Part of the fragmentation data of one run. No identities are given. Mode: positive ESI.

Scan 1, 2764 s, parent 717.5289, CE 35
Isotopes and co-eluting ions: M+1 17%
mz 576.4677 abund 999; mz 575.7292 abund 185

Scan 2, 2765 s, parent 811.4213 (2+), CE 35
mz 1222.4382 abund 87; mz 1165.5502 abund 155; mz 1164.5365 abund 92; mz 1066.5325 abund 62; mz 995.4289 abund 59;
mz 793.5932 abund 84; mz 788.4343 abund 136; mz 737.4749 abund 283; mz 736.7673 abund 999; mz 728.1192 abund 72;
mz 723.0488 abund 171; mz 680.8729 abund 142; mz 680.2581 abund 483; mz 666.4772 abund 152

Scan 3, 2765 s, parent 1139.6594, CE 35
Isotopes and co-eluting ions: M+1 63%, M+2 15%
mz 1121.5559 abund 352; mz 1111.6683 abund 25; mz 1082.6028 abund 26; mz 1081.5206 abund 999; mz 1053.5267 abund 22;
mz 1010.5303 abund 46

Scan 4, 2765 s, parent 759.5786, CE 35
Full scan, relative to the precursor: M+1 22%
mz 747.8863 abund 738; mz 741.2859 abund 498; mz 713.2941 abund 601; mz 631.0235 abund 528; mz 618.5730 abund 304;
mz 559.4300 abund 326; mz 503.3839 abund 999; mz 502.3417 abund 402; mz 479.4676 abund 905; mz 478.5268 abund 802;
mz 448.3139 abund 240; mz 328.0027 abund 226; mz 296.0980 abund 492; mz 282.1700 abund 353

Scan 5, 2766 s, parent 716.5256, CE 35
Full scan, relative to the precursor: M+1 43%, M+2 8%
mz 575.5208 abund 999

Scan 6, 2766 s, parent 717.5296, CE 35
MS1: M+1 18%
mz 576.4562 abund 999; mz 575.6976 abund 184

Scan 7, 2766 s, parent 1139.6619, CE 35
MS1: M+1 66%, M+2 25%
mz 1121.6014 abund 374; mz 1111.5729 abund 26; mz 1082.6903 abund 28; mz 1081.5468 abund 999; mz 1053.6344 abund 32;
mz 1010.4878 abund 42

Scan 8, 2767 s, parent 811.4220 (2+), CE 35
mz 1222.4429 abund 90; mz 1165.5259 abund 196; mz 1164.5699 abund 93; mz 1066.5204 abund 75; mz 794.0156 abund 83;
mz 788.4721 abund 243; mz 737.4550 abund 378; mz 736.7800 abund 999; mz 728.0552 abund 75; mz 722.9189 abund 177;
mz 680.5634 abund 586; mz 679.9037 abund 186; mz 666.5581 abund 107; mz 665.9412 abund 75

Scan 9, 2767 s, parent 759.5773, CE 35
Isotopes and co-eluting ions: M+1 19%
mz 702.4037 abund 210; mz 684.7803 abund 413; mz 661.5695 abund 266; mz 618.2370 abund 237; mz 610.8397 abund 278;
mz 503.3900 abund 999; mz 502.2991 abund 238; mz 497.1877 abund 432; mz 496.3980 abund 472; mz 479.4642 abund 292;
mz 478.5066 abund 459; mz 431.8361 abund 245; mz 383.9778 abund 364; mz 281.2400 abund 216

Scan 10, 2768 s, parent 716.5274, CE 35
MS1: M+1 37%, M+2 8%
mz 575.4607 abund 999

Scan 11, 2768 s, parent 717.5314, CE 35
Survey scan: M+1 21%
mz 576.3721 abund 999

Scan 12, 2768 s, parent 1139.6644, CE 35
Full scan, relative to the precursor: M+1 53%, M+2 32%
mz 1121.5557 abund 391; mz 1111.5173 abund 30; mz 1082.5846 abund 24; mz 1081.5702 abund 999; mz 1053.6265 abund 39;
mz 1010.6062 abund 44

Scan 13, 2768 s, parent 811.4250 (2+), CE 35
mz 1222.5498 abund 69; mz 1166.5723 abund 47; mz 1165.5450 abund 166; mz 1164.5126 abund 70; mz 1066.5330 abund 58;
mz 802.1484 abund 51; mz 793.6466 abund 70; mz 788.5494 abund 187; mz 736.9614 abund 999; mz 723.0030 abund 99;
mz 681.4564 abund 45; mz 680.4739 abund 437; mz 679.8245 abund 79; mz 666.4298 abund 150

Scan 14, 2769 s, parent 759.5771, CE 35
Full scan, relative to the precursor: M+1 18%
mz 735.0198 abund 979; mz 713.3638 abund 484; mz 710.1847 abund 264; mz 705.8253 abund 282; mz 661.4084 abund 352;
mz 643.4494 abund 313; mz 624.6856 abund 323; mz 503.2887 abund 945; mz 502.2216 abund 527; mz 497.4195 abund 370;
mz 496.4330 abund 999; mz 479.1894 abund 394; mz 478.3087 abund 361; mz 353.3026 abund 311

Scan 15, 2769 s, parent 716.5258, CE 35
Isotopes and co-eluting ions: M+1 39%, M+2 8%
mz 575.4111 abund 999

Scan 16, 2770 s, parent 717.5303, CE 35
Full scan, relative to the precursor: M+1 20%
mz 576.4653 abund 999; mz 575.7014 abund 183

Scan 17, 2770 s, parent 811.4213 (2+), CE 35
mz 1222.5527 abund 85; mz 1166.5548 abund 60; mz 1165.5175 abund 205; mz 1164.5409 abund 85; mz 1066.4529 abund 77;
mz 793.5738 abund 138; mz 788.5682 abund 218; mz 737.4778 abund 332; mz 736.8028 abund 999; mz 722.9659 abund 128;
mz 680.9816 abund 148; mz 680.2668 abund 507; mz 666.5427 abund 126; mz 665.8000 abund 54

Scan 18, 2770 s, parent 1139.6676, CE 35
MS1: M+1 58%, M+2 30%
mz 1121.5537 abund 377; mz 1111.6221 abund 33; mz 1082.5350 abund 28; mz 1081.5203 abund 999; mz 1053.5520 abund 22;
mz 1010.5204 abund 39; mz 914.6611 abund 21

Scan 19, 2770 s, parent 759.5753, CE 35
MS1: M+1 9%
mz 737.2637 abund 286; mz 727.6836 abund 306; mz 716.6700 abund 349; mz 713.2473 abund 322; mz 712.2518 abund 423;
mz 707.3365 abund 438; mz 670.6099 abund 360; mz 618.4333 abund 645; mz 577.1017 abund 380; mz 567.4575 abund 343;
mz 558.7614 abund 497; mz 503.4281 abund 999; mz 496.2632 abund 487; mz 478.4420 abund 703

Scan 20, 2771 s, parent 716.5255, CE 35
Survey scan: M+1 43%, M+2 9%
mz 575.3740 abund 999

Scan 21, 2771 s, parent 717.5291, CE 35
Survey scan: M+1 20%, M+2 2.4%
mz 576.3497 abund 999

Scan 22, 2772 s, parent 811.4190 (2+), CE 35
mz 1222.5525 abund 72; mz 1166.6129 abund 51; mz 1165.5151 abund 192; mz 1164.5779 abund 87; mz 1066.4437 abund 74;
mz 995.4074 abund 57; mz 793.5392 abund 129; mz 788.5412 abund 264; mz 737.4719 abund 393; mz 736.7419 abund 999;
mz 722.9613 abund 161; mz 681.0108 abund 148; mz 680.2452 abund 465; mz 666.3449 abund 202

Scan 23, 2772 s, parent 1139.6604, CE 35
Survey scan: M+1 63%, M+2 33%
mz 1121.5642 abund 400; mz 1111.5398 abund 33; mz 1082.5420 abund 36; mz 1081.5762 abund 999; mz 1053.5486 abund 29;
mz 1010.5154 abund 40

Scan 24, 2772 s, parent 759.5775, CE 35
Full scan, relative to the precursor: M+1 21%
mz 741.5889 abund 799; mz 733.9226 abund 502; mz 680.6594 abund 999; mz 670.0919 abund 721; mz 651.2369 abund 526;
mz 642.1561 abund 466; mz 617.8915 abund 602; mz 616.9378 abund 613; mz 576.7248 abund 475; mz 503.3133 abund 644;
mz 496.7781 abund 657; mz 478.4958 abund 789; mz 433.3941 abund 462; mz 430.1987 abund 454

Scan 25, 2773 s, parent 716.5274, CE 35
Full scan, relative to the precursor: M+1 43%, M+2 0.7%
mz 575.4766 abund 999

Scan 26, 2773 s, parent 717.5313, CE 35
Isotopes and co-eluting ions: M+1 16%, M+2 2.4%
mz 576.4745 abund 999; mz 575.7200 abund 170

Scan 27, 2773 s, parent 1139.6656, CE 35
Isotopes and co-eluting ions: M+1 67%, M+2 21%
mz 1121.5691 abund 367; mz 1111.6808 abund 26; mz 1082.5732 abund 32; mz 1081.5361 abund 999; mz 1053.5985 abund 26;
mz 1010.5403 abund 36

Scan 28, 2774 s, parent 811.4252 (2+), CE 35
mz 1222.5359 abund 69; mz 1166.6145 abund 55; mz 1165.5522 abund 174; mz 1164.4773 abund 72; mz 1066.5101 abund 72;
mz 794.0524 abund 89; mz 788.5048 abund 215; mz 737.4874 abund 357; mz 736.7814 abund 999; mz 728.0218 abund 57;
mz 722.9730 abund 179; mz 680.9736 abund 169; mz 680.2689 abund 519; mz 666.2526 abund 178

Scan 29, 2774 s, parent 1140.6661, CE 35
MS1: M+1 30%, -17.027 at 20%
mz 1122.6526 abund 384; mz 1121.7572 abund 146; mz 1112.7019 abund 26; mz 1083.5623 abund 22; mz 1082.5835 abund 999;
mz 1081.6475 abund 394; mz 1054.6423 abund 31; mz 1011.6467 abund 35

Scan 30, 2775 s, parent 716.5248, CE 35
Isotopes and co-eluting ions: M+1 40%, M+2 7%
mz 575.4357 abund 999

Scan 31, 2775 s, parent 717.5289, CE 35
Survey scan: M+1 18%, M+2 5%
mz 576.3921 abund 999

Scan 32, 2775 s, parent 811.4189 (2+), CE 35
mz 1222.5798 abund 82; mz 1166.5239 abund 40; mz 1165.5400 abund 164; mz 1164.5691 abund 62; mz 1066.4075 abund 71;
mz 794.3099 abund 36; mz 793.5702 abund 89; mz 788.4656 abund 218; mz 738.0186 abund 60; mz 736.9385 abund 999;
mz 728.1218 abund 78; mz 722.8641 abund 81; mz 680.3495 abund 463; mz 666.5325 abund 89

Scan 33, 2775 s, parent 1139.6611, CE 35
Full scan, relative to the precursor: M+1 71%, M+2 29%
mz 1121.6182 abund 393; mz 1111.6072 abund 32; mz 1082.5730 abund 28; mz 1081.5774 abund 999; mz 1053.5265 abund 27;
mz 1010.5448 abund 39

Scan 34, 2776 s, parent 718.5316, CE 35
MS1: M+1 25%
mz 577.4212 abund 999; mz 576.6009 abund 211; mz 575.4406 abund 94

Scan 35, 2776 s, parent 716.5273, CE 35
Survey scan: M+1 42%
mz 575.4554 abund 999

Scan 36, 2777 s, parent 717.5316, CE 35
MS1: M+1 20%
mz 576.3885 abund 999

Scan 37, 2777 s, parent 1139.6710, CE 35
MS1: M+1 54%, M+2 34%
mz 1121.6102 abund 386; mz 1111.6611 abund 29; mz 1082.6084 abund 28; mz 1081.5028 abund 999; mz 1053.4971 abund 27;
mz 1010.5122 abund 50

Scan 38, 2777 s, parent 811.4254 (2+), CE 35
mz 1222.6719 abund 70; mz 1166.6230 abund 62; mz 1165.5566 abund 193; mz 1164.6766 abund 80; mz 1066.5577 abund 88;
mz 794.1633 abund 74; mz 788.4954 abund 186; mz 737.5615 abund 255; mz 736.7930 abund 999; mz 728.1577 abund 77;
mz 722.7468 abund 112; mz 680.8939 abund 133; mz 680.2542 abund 485; mz 666.2382 abund 125

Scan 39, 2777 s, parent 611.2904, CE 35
mz 579.3181 abund 372; mz 450.2858 abund 999; mz 449.2883 abund 585; mz 448.3044 abund 175; mz 438.3191 abund 132;
mz 437.1428 abund 113; mz 399.2969 abund 809; mz 398.2708 abund 561; mz 397.2180 abund 317; mz 370.2128 abund 93;
mz 367.2444 abund 93; mz 366.2046 abund 64; mz 196.1728 abund 92; mz 195.1361 abund 118

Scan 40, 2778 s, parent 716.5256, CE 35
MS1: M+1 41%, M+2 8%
mz 575.4199 abund 999

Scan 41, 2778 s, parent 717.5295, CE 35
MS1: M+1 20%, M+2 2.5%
mz 576.3409 abund 999

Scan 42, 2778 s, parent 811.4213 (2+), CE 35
mz 1222.4700 abund 58; mz 1166.6589 abund 49; mz 1165.5713 abund 201; mz 1164.5254 abund 73; mz 1066.5424 abund 61;
mz 1065.6458 abund 61; mz 793.5233 abund 108; mz 788.9079 abund 75; mz 788.2944 abund 95; mz 737.4487 abund 322;
mz 736.7688 abund 999; mz 722.9717 abund 147; mz 680.3684 abund 633; mz 666.5529 abund 115

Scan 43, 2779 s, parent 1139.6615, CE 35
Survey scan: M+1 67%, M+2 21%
mz 1121.5492 abund 393; mz 1111.6229 abund 29; mz 1082.6243 abund 32; mz 1081.5549 abund 999; mz 1053.5413 abund 23;
mz 1010.4266 abund 50

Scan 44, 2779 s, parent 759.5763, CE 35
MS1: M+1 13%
mz 705.4969 abund 279; mz 704.8730 abund 566; mz 575.7767 abund 387; mz 573.7515 abund 999; mz 521.0628 abund 602;
mz 519.3602 abund 367; mz 509.2994 abund 527; mz 502.4825 abund 679; mz 497.1622 abund 292; mz 496.2212 abund 720;
mz 479.3091 abund 777; mz 478.4662 abund 625; mz 465.3923 abund 290; mz 317.3589 abund 302

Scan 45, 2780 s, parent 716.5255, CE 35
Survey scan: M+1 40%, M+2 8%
mz 575.3699 abund 999

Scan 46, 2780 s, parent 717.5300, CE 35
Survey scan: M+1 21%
mz 576.4509 abund 999; mz 575.6433 abund 150

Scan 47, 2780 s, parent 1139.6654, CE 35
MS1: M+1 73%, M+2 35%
mz 1121.5712 abund 406; mz 1111.5256 abund 26; mz 1082.5947 abund 29; mz 1081.5793 abund 999; mz 1053.6439 abund 24;
mz 1010.5894 abund 33

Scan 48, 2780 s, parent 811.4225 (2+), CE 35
mz 1222.4602 abund 78; mz 1166.5594 abund 63; mz 1165.5728 abund 199; mz 1164.7852 abund 120; mz 1066.4946 abund 87;
mz 793.6278 abund 80; mz 788.5203 abund 250; mz 737.4423 abund 355; mz 736.7807 abund 999; mz 723.6078 abund 52;
mz 722.8211 abund 116; mz 680.9530 abund 168; mz 680.2662 abund 487; mz 666.3425 abund 155

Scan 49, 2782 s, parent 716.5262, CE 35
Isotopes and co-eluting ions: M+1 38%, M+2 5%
mz 575.4124 abund 999

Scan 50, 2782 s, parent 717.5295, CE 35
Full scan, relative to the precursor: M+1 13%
mz 576.5687 abund 999; mz 575.6998 abund 149

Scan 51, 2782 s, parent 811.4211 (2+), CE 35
mz 1222.5748 abund 67; mz 1166.5234 abund 48; mz 1165.5149 abund 143; mz 1164.4905 abund 63; mz 1066.5050 abund 47;
mz 793.5998 abund 81; mz 788.4847 abund 160; mz 737.8862 abund 61; mz 736.9376 abund 999; mz 728.1181 abund 60;
mz 723.0596 abund 101; mz 680.5031 abund 446; mz 679.8308 abund 71; mz 666.5530 abund 108

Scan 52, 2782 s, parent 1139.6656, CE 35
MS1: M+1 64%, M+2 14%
mz 1121.6089 abund 389; mz 1111.5880 abund 25; mz 1082.5775 abund 26; mz 1081.5664 abund 999; mz 1053.5481 abund 32;
mz 1010.5359 abund 41

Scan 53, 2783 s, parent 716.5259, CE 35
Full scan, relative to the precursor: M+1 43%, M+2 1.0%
mz 575.4137 abund 999

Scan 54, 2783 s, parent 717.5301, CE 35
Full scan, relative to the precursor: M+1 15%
mz 576.3297 abund 999

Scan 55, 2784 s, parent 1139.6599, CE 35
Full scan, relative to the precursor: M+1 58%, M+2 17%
mz 1121.5981 abund 392; mz 1111.5845 abund 28; mz 1082.5284 abund 30; mz 1081.5850 abund 999; mz 1053.5516 abund 26;
mz 1010.5819 abund 39

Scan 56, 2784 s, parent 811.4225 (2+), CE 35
mz 1222.4873 abund 56; mz 1166.5691 abund 47; mz 1165.5779 abund 171; mz 1164.5127 abund 79; mz 1066.4808 abund 47;
mz 793.8045 abund 87; mz 789.0722 abund 64; mz 788.3603 abund 159; mz 737.0781 abund 999; mz 736.4356 abund 202;
mz 728.1343 abund 60; mz 723.0428 abund 162; mz 680.3876 abund 472; mz 666.1854 abund 104

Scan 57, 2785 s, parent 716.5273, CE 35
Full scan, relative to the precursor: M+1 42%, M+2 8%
mz 575.4201 abund 999

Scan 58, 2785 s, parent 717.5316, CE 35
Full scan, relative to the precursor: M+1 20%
mz 576.5030 abund 999; mz 575.8555 abund 266

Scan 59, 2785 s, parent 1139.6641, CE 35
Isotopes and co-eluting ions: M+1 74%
mz 1121.5521 abund 393; mz 1111.6523 abund 25; mz 1082.5737 abund 24; mz 1081.5431 abund 999; mz 1053.5486 abund 35;
mz 1010.6241 abund 47

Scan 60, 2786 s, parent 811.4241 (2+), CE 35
mz 1222.6122 abund 70; mz 1165.5320 abund 187; mz 1164.5068 abund 76; mz 1066.4907 abund 80; mz 794.1321 abund 91;
mz 793.2535 abund 65; mz 788.5460 abund 236; mz 737.4971 abund 346; mz 736.7790 abund 999; mz 722.9601 abund 199;
mz 680.9577 abund 159; mz 680.2591 abund 524; mz 667.0210 abund 59; mz 666.2110 abund 111

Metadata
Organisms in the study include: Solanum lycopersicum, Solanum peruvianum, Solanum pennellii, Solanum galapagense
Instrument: LTQ-FT (Thermo Fisher Scientific)
Sample: cultivar: LA1589; organism: Solanum pimpinellifolium; tissue: fruit
Data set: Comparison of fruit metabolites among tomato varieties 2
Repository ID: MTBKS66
